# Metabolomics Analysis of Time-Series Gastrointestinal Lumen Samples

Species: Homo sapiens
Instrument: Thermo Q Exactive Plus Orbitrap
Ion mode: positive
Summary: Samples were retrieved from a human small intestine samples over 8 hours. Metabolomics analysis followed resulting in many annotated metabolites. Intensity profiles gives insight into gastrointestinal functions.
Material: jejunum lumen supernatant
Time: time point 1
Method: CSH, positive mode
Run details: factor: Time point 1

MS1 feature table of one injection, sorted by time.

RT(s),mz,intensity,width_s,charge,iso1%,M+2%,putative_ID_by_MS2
27,131.163,5.0e6,2,1,5,-,
27,141.001,3.6e6,12,-,-,-,
27,195.089,3.2e6,2,1,9,-,
27,453.345,2.6e6,2,1,26,-,C24H45N4O4+
27,283.153,1.7e6,3,1,14,-,
27,358.271,1.4e6,2,1,23,-,
27,306.229,1.2e6,2,1,15,-,
27,392.256,9.6e5,2,1,22,-,
27,123.117,8.3e5,2,1,15,-,
27,340.261,7.6e5,3,1,22,-,
27,193.144,7.4e5,2,1,10,-,
27,331.188,6.6e5,2,-,-,-,
27,181.073,6.1e5,3,-,-,-,
27,408.251,5.5e5,2,1,19,-,
27,378.240,5.5e5,2,1,19,-,
27,344.256,5.2e5,2,-,-,-,
27,172.134,1.4e6,2,1,10,-,C9H18NO2+
27,229.156,1.4e6,3,1,13,-,
27,235.181,1.1e6,3,1,20,-,
27,135.102,9.6e5,2,1,9,-,
27,169.123,6.3e5,2,-,-,-,
27,316.224,5.5e5,2,-,-,-,
28,182.191,1.5e6,3,1,15,-,C12H24N+
29,251.186,9.5e5,2,1,15,-,
29,180.103,6.4e6,2,1,11,-,
30,334.224,2.3e6,2,1,19,-,
30,311.148,2.0e6,2,1,17,-,C14H24NaO6+
30,306.192,1.7e6,2,1,13,-,C14H28NO6+
30,271.155,8.9e5,2,1,16,-,
30,186.222,5.9e5,2,-,-,-,
30,229.144,5.1e5,3,-,-,-,
30,226.181,3.7e6,2,1,13,-,
30,244.192,2.5e6,2,1,14,-,C13H26NO3+
30,207.160,2.4e6,2,1,12,4,C10H23O4+
30,289.250,1.3e6,2,1,15,-,
30,224.186,7.1e5,2,-,-,-,
31,141.001,3.5e6,3,-,-,-,
31,135.102,6.0e5,6,-,-,-,
31,219.175,1.1e6,4,1,14,-,
31,280.228,5.5e5,2,-,-,-,C17H30NO2+
32,264.233,9.1e5,2,1,17,-,C17H30NO+
33,228.197,4.2e6,3,1,13,-,C13H26NO2+
33,250.179,1.4e6,3,1,15,-,
33,273.255,1.3e6,3,1,17,-,
34,322.239,1.7e6,2,1,18,-,C19H32NO3+
35,135.102,5.2e5,4,-,-,-,
36,432.240,1.2e6,2,1,26,-,C24H34NO6+
36,404.208,5.1e5,2,1,23,-,
37,192.139,7.8e5,2,1,11,-,C12H18NO+
37,304.177,1.1e6,2,1,15,-,
39,158.154,6.8e6,2,1,9,-,
39,225.197,1.0e6,2,1,16,-,C13H24N2O [M+H]+
42,274.275,6.1e5,3,1,17,-,
44,341.281,4.0e7,2,1,21,3,CUDA (internal standard); C19H36N2O3 [M+H]+
44,428.386,2.0e6,2,1,30,-,C24H50N3O3+
44,442.402,1.7e6,2,1,28,-,
44,363.263,6.9e5,2,-,-,-,
44,135.102,6.0e5,6,-,-,-,
44,269.166,6.1e5,2,-,-,-,C17H21N2O+
45,214.253,7.8e5,1,-,-,-,
46,141.001,3.4e6,3,-,-,-,
46,230.249,1.9e6,3,-,-,-,
46,376.307,5.2e5,3,-,-,-,
51,130.160,1.3e6,4,-,-,-,C8H20N+
51,135.102,5.8e5,9,-,-,-,
56,141.001,3.6e6,9,-,-,-,
57,135.102,5.5e5,2,-,-,-,
61,141.001,3.5e6,3,-,-,-,
64,304.301,2.2e6,3,1,21,-,C21H38N [M]+
64,422.375,1.0e6,5,1,30,4,C25H48N3O2+
64,286.275,9.5e6,4,1,19,2,
64,268.265,5.0e6,4,1,17,2,C17H34NO+
64,308.257,4.2e6,3,1,19,2,
65,135.102,5.7e5,8,1,12,-,
66,141.001,3.2e6,2,-,-,-,
68,358.203,6.6e5,3,1,27,-,
70,141.001,3.3e6,4,-,-,-,
72,466.294,6.4e5,3,1,26,-,LPE 17:1; C22H44NO7P [M+H]+
72,135.102,5.5e5,7,-,-,-,
73,135.102,5.2e5,3,-,-,-,
74,149.024,5.5e5,5,1,6,-,
76,247.228,5.4e6,3,1,15,1,C14H31O3+
76,292.286,2.9e6,3,1,16,-,
76,264.254,2.6e6,3,1,16,-,C14H34NO3+
76,269.210,1.8e6,3,1,19,-,
76,258.280,8.8e5,4,1,15,-,C16H36NO+
76,336.312,5.7e5,3,1,21,-,
76,308.281,1.5e6,3,1,17,-,C16H38NO4+
76,291.254,1.4e6,3,1,19,-,C16H35O4+
78,466.295,7.8e6,4,1,25,4,LPE 17:1; C22H44NO7P [M+H]+
78,488.277,6.7e5,4,1,33,-,C22H44NO7P [M+Na]+
84,141.001,3.7e6,10,-,-,-,
87,496.341,5.7e5,3,1,28,-,LPC 16:0; C24H50NO7P [M+H]+
88,135.102,7.1e5,16,1,8,-,C6H15O3+
90,141.001,3.9e6,3,-,-,-,
92,141.001,3.5e6,3,-,-,-,
94,375.323,2.1e6,3,1,23,3,
95,141.001,3.8e6,6,-,-,-,
96,332.332,2.6e6,3,1,24,-,C23H42N [M]+
98,458.349,1.6e6,4,1,31,5,
98,502.376,9.1e5,4,1,34,-,
98,442.354,5.2e5,4,1,25,-,
98,414.323,1.7e6,4,1,25,4,
98,370.297,1.2e6,4,1,21,2,C21H40NO4+
99,510.357,2.5e6,4,1,30,7,
102,375.323,1.5e6,3,1,28,-,
106,135.102,6.2e5,6,-,-,-,
106,284.332,5.3e5,3,1,29,-,
108,510.357,3.7e7,4,1,29,5,
108,532.339,2.7e6,3,1,27,6,
109,141.001,3.7e6,12,1,7,-,
110,402.359,7.4e5,3,1,18,-,C23H48NO4+
110,135.102,5.8e5,3,-,-,-,
114,135.102,5.7e5,3,-,-,-,
116,135.102,5.9e5,3,-,-,-,
117,141.001,3.7e6,10,-,-,-,
125,135.102,6.3e5,9,-,-,-,
126,141.001,3.8e6,4,-,-,-,
128,135.102,7.2e5,3,1,9,-,
130,141.001,3.6e6,4,-,-,-,
132,464.324,5.8e5,3,1,28,-,
138,141.001,4.1e6,15,1,8,-,
140,432.370,7.8e5,3,1,32,-,C24H50NO5+
140,360.364,6.7e5,3,1,27,-,C25H46N [M]+
141,464.323,5.4e5,4,1,29,-,
142,135.102,6.3e5,13,-,-,-,
145,214.033,5.3e5,13,1,11,-,
150,141.001,3.8e6,5,-,-,-,
152,135.102,6.2e5,5,-,-,-,
155,135.102,5.6e5,2,-,-,-,
158,135.102,7.0e5,6,-,-,-,
159,288.923,5.7e5,75,-,-,-,
161,679.421,1.1e6,3,1,44,12,
161,674.465,8.4e5,3,1,49,10,
161,430.391,7.7e5,4,1,31,-,
164,141.001,4.0e6,16,-,-,-,
165,135.102,7.5e5,5,-,-,-,
168,419.278,7.1e5,3,1,28,-,
170,135.102,6.2e5,5,-,-,-,
172,379.283,1.1e6,3,1,22,-,
173,135.102,7.1e5,2,-,-,-,
175,431.386,1.2e7,2,1,27,5,
175,228.197,5.0e6,2,1,15,-,C13H26NO2+
175,226.181,2.5e6,2,1,12,-,
175,487.449,1.5e6,2,1,31,-,
175,270.244,1.3e6,2,1,16,-,C16H32NO2+
175,244.192,5.7e5,3,1,18,-,
175,209.155,5.4e5,2,-,-,-,
175,408.310,5.5e6,2,1,24,4,
175,473.433,2.3e6,2,1,32,6,
175,250.179,2.0e6,2,1,15,-,
175,430.366,1.3e6,2,1,35,-,
175,424.284,6.7e5,2,1,24,-,
176,214.148,5.3e5,30,-,-,-,
178,135.102,6.2e5,2,-,-,-,
179,367.283,1.2e6,3,1,23,-,
181,141.001,4.2e6,15,-,-,-,
181,518.371,1.9e6,2,1,34,7,C27H52NO8+
181,546.402,1.4e6,2,1,31,7,
181,523.326,1.2e6,2,1,32,7,
182,250.179,1.1e6,2,1,12,-,
182,430.366,7.8e5,2,-,-,-,
183,431.386,1.5e7,2,1,26,4,
183,228.197,5.8e6,2,1,15,-,C13H26NO2+
183,408.310,5.5e6,2,1,22,3,
183,244.192,2.5e6,2,1,13,-,C13H26NO3+
183,473.433,2.4e6,2,1,31,5,
183,487.449,1.9e6,2,1,31,-,
183,226.181,1.8e6,2,1,11,-,
183,459.417,7.0e5,2,1,34,-,
183,214.032,5.4e5,8,-,-,-,
183,270.244,9.6e5,2,1,18,-,
184,345.301,1.1e7,3,1,21,3,
184,362.328,5.7e6,3,1,23,2,
184,711.577,5.6e6,2,1,45,9,
184,327.290,3.4e6,3,1,22,-,
184,741.545,3.1e6,3,1,45,11,
184,719.563,2.8e6,2,1,41,9,
184,742.640,1.8e6,3,1,49,-,
184,435.271,1.5e6,3,1,25,-,
184,740.549,8.3e5,2,-,-,-,
184,383.257,7.7e5,4,1,18,-,
184,718.567,7.4e5,2,-,-,-,
184,773.548,5.8e5,2,1,39,-,
184,253.254,5.7e5,2,-,-,-,
184,367.283,4.4e7,3,1,23,3,
184,714.608,3.9e6,2,1,45,12,
184,713.612,8.3e5,2,-,-,-,
185,141.001,4.3e6,2,1,1,-,
186,554.465,6.6e5,2,1,30,-,
187,510.438,5.4e5,3,1,32,-,
187,214.035,5.2e5,4,-,-,-,
188,466.412,5.3e5,2,1,29,-,
188,214.148,5.5e5,6,1,7,-,
189,226.952,8.8e5,7,-,-,-,
192,381.301,1.3e7,2,1,24,4,C23H41O4+
192,141.001,4.8e6,8,-,-,-,
192,474.315,1.4e6,2,1,29,-,
192,519.373,8.4e5,2,-,-,-,
192,214.033,6.6e5,14,-,-,-,
192,561.420,6.1e5,2,1,42,-,
192,489.281,3.6e6,4,1,23,5,
193,421.294,1.2e8,3,1,26,4,
193,444.370,8.4e6,4,1,26,5,
193,500.433,1.3e6,4,1,30,-,
193,479.253,1.0e6,4,1,24,29,
193,416.339,1.9e8,2,1,26,4,C23H46NO5+
193,339.291,2.3e7,2,1,22,3,C21H39O3+
193,819.599,7.7e6,2,1,53,15,
193,399.312,7.0e6,2,1,22,5,C23H43O5+
193,437.268,3.9e6,3,1,25,8,
193,845.596,9.0e5,2,1,72,10,
193,840.641,6.8e5,2,-,-,-,
193,1225.890,6.4e5,2,1,83,-,
193,265.254,6.3e5,2,-,-,-,
193,363.254,5.2e5,4,-,-,-,
194,486.417,9.2e5,4,-,-,-,
194,340.395,5.5e5,2,-,-,-,
194,149.024,2.9e6,5,-,-,-,C8H5O3+
195,811.573,6.6e5,2,1,52,-,
195,135.102,6.9e5,10,-,-,-,
196,141.001,4.3e6,2,-,-,-,
198,379.320,1.2e6,2,1,27,-,
198,402.396,6.9e5,2,1,32,-,
199,135.102,6.0e5,4,-,-,-,
200,381.299,1.3e6,3,1,23,-,
200,139.123,6.6e5,100,-,-,-,C8H15N2+
201,141.001,4.6e6,9,-,-,-,
202,135.102,5.8e5,2,-,-,-,
204,214.147,6.0e5,8,-,-,-,
204,135.102,6.8e5,15,-,-,-,
207,141.001,4.2e6,2,-,-,-,
210,149.024,1.4e7,1,1,19,-,C8H5O3+
210,214.033,6.8e5,14,-,-,-,
211,391.286,1.5e8,3,1,27,4,
211,436.343,7.9e7,3,1,29,5,
211,413.268,3.9e7,3,1,27,4,
211,149.024,3.3e7,2,1,8,-,C8H5O3+
211,478.391,3.1e7,3,1,32,6,
211,492.406,2.2e7,3,1,34,6,
211,803.546,2.1e7,3,1,53,17,
211,464.375,5.6e6,3,1,31,6,
211,435.323,3.7e6,3,-,-,-,
211,429.242,3.1e6,4,1,27,7,
211,279.160,2.9e6,3,1,18,-,
211,422.328,1.8e6,3,1,31,-,C25H44NO4+
211,450.359,1.3e6,3,1,27,-,
211,167.034,1.1e6,3,-,-,-,
211,798.591,1.0e6,2,1,62,-,
211,121.029,8.8e5,2,-,-,-,
211,481.255,5.9e5,3,1,34,-,
211,449.339,5.3e5,5,1,44,-,
211,141.001,5.0e6,4,1,7,-,
211,214.150,6.1e5,12,-,-,-,
212,371.317,2.4e6,2,1,27,-,Di(2-ethylhexyl) adipate; C22H42O4 [M+H]+
213,416.375,1.7e6,2,1,24,-,
213,388.343,6.5e5,2,1,25,-,
214,636.462,2.8e6,3,1,38,9,PC 25:0; C33H66NO8P [M+H]+
214,360.327,1.8e6,2,1,29,-,C24H42NO+
215,149.024,3.1e6,9,-,-,-,C8H5O3+
221,368.426,2.2e6,3,1,26,4,
222,141.001,5.0e6,24,-,-,-,
222,214.148,6.2e5,20,-,-,-,
224,214.031,5.3e5,5,-,-,-,
225,504.362,2.4e6,3,1,38,6,
225,546.409,2.2e6,3,1,39,-,
225,560.425,2.0e6,3,1,34,-,
225,476.331,1.9e6,3,1,31,-,
225,459.304,1.2e6,3,1,32,-,
225,393.291,6.1e5,17,-,-,-,
226,338.343,1.8e7,3,1,24,3,C22H43NO [M+H]+
226,360.325,4.5e6,2,1,23,1,
226,149.024,3.8e6,8,-,-,-,C8H5O3+
226,675.679,1.7e6,2,1,50,-,
226,383.401,1.7e6,3,1,24,-,
226,697.661,5.6e5,2,1,42,-,
228,429.242,1.2e6,13,1,28,-,
228,803.547,7.8e5,9,1,57,-,
228,419.351,6.7e5,3,1,25,-,
233,135.102,6.1e5,21,-,-,-,
234,214.034,6.2e5,11,1,13,-,
237,419.317,9.6e5,11,1,30,-,
237,441.299,1.0e6,11,-,-,-,
239,141.001,4.7e6,4,1,7,-,
239,135.102,5.6e5,4,-,-,-,
241,955.574,1.4e6,3,1,65,28,
242,939.599,1.8e6,3,1,66,21,
242,934.644,1.1e6,3,1,64,18,
242,141.001,4.6e6,3,-,-,-,
243,149.024,1.3e6,3,-,-,-,C8H5O3+
244,214.146,6.0e5,9,-,-,-,
245,214.034,5.9e5,4,-,-,-,
245,388.359,1.9e6,3,1,32,4,C26H46NO+
245,475.464,5.9e5,3,1,35,-,
246,141.001,4.7e6,9,1,6,-,
249,214.149,6.1e5,9,-,-,-,
254,149.024,1.3e6,11,-,-,-,C8H5O3+
255,135.102,6.0e5,8,-,-,-,
257,214.032,6.4e5,19,-,-,-,
259,141.001,5.0e6,8,-,-,-,
260,479.372,3.0e7,4,1,29,5,
260,474.417,1.5e7,3,1,31,5,DG 24:0; C27H52O5 [M+NH4]+
260,935.756,8.3e6,4,1,58,19,C54H104NaO10+
260,502.448,7.4e6,3,1,32,6,
260,257.212,5.3e6,3,1,16,-,C15H29O3+
260,439.379,4.3e6,3,1,26,6,C27H51O4+
260,558.511,2.1e6,3,1,36,8,
260,547.360,1.7e6,4,1,31,7,
260,149.024,1.7e6,6,-,-,-,C8H5O3+
260,544.495,1.6e6,3,1,33,7,
260,457.390,1.0e6,3,1,29,-,
261,135.102,6.4e5,5,-,-,-,
261,530.480,5.5e5,3,-,-,-,
262,141.001,4.8e6,3,1,7,-,
262,495.346,1.6e6,5,1,31,10,
262,869.651,6.8e5,6,1,71,23,
262,139.123,5.8e5,77,-,-,-,C8H15N2+
265,131.163,6.2e5,27,-,-,-,
266,149.024,1.2e6,6,-,-,-,C8H5O3+
267,469.331,6.5e5,9,-,-,-,
268,447.348,6.4e5,21,-,-,-,
269,214.146,6.0e5,9,-,-,-,
269,214.030,5.3e5,7,-,-,-,
270,141.001,4.6e6,9,-,-,-,
273,141.001,4.3e6,2,-,-,-,
274,214.033,6.7e5,9,-,-,-,
275,149.024,1.3e6,16,-,-,-,C8H5O3+
276,553.392,9.6e5,4,1,30,-,
276,531.410,6.1e5,3,1,46,-,C30H59O5S+
276,135.102,5.8e5,8,1,7,-,
279,214.150,5.7e5,16,-,-,-,
282,214.034,6.2e5,8,-,-,-,
282,135.102,5.4e5,6,-,-,-,
283,717.593,5.7e5,6,1,47,7,SM 35:1;O2; C40H81N2O6P [M+H]+
283,214.145,5.3e5,5,-,-,-,
283,214.075,5.2e5,20,-,-,-,
285,788.631,5.3e5,4,1,50,20,
287,512.505,6.0e5,16,1,31,-,C32H66NO3+
289,135.102,6.2e5,14,1,7,-,
290,414.271,1.4e6,45,-,-,-,
290,429.242,7.5e5,30,-,-,-,
291,141.001,4.8e6,18,-,-,-,
292,413.268,5.5e6,45,-,-,-,
292,149.024,1.3e6,4,-,-,-,C8H5O3+
294,149.024,1.8e6,4,-,-,-,C8H5O3+
294,376.397,1.7e6,4,1,33,4,
295,214.145,5.2e5,7,-,-,-,
297,149.024,1.4e6,3,-,-,-,C8H5O3+
300,141.001,4.8e6,4,-,-,-,
302,135.102,6.4e5,6,-,-,-,
303,288.923,5.5e5,46,-,-,-,
304,141.001,4.9e6,6,-,-,-,
304,418.369,5.7e5,3,1,30,-,C27H48NO2+
304,226.952,1.4e6,113,-,-,-,
304,429.242,6.7e5,10,-,-,-,
308,755.549,7.0e5,5,-,-,-,
308,739.575,2.0e7,5,1,43,11,C40H81N2O6P [M+Na]+
308,149.024,1.2e6,14,-,-,-,C8H5O3+
308,717.593,8.6e7,4,1,44,11,
308,740.077,1.9e6,4,1,19,-,
308,179.395,9.3e5,4,-,-,-,
308,179.400,5.6e5,4,2,14,-,
308,184.074,5.4e5,4,-,-,-,
309,1456.160,2.3e6,4,1,99,43,
309,135.102,6.5e5,15,-,-,-,
309,875.551,5.6e5,6,1,42,-,
309,773.569,5.4e5,5,2,117,-,
309,807.563,2.3e6,5,1,48,-,
309,1097.869,9.8e5,3,2,131,-,
310,536.167,3.2e6,3,1,45,32,
311,141.001,4.8e6,13,-,-,-,
311,214.148,6.6e5,12,-,-,-,
315,694.499,5.6e5,3,1,39,7,
316,149.024,1.3e6,4,-,-,-,C8H5O3+
318,149.024,1.3e6,3,-,-,-,C8H5O3+
322,214.032,6.5e5,10,1,14,-,
322,149.024,1.4e6,3,-,-,-,C8H5O3+
323,214.150,6.1e5,2,-,-,-,
326,413.268,6.4e6,19,-,-,-,
326,226.952,1.5e6,19,-,-,-,
326,149.024,1.4e6,2,-,-,-,C8H5O3+
326,429.242,8.8e5,17,1,30,-,
326,430.915,5.8e5,17,1,6,-,
326,135.102,5.7e5,5,1,7,-,
327,414.271,1.6e6,19,1,18,-,
327,288.923,5.2e5,19,-,-,-,
330,135.102,7.1e5,44,-,-,-,
331,296.260,6.7e5,40,1,23,-,C18H34NO2+
332,579.537,2.3e7,5,1,41,9,C37H71O4+
332,768.578,2.1e7,4,1,45,11,PG 34:0; C40H79O10P [M+NH4]+
332,751.551,5.7e6,4,1,45,11,
332,796.609,2.4e6,3,1,56,13,
332,540.537,1.2e6,7,1,38,8,C34H70NO3+
332,838.657,9.2e5,4,1,48,14,
332,1502.095,7.9e5,3,1,81,40,
332,852.672,7.8e5,4,1,56,16,
332,214.150,6.2e5,5,-,-,-,
332,280.265,6.5e5,18,1,22,-,
333,734.572,7.3e5,4,1,40,-,
333,236.168,5.7e5,5,-,-,-,
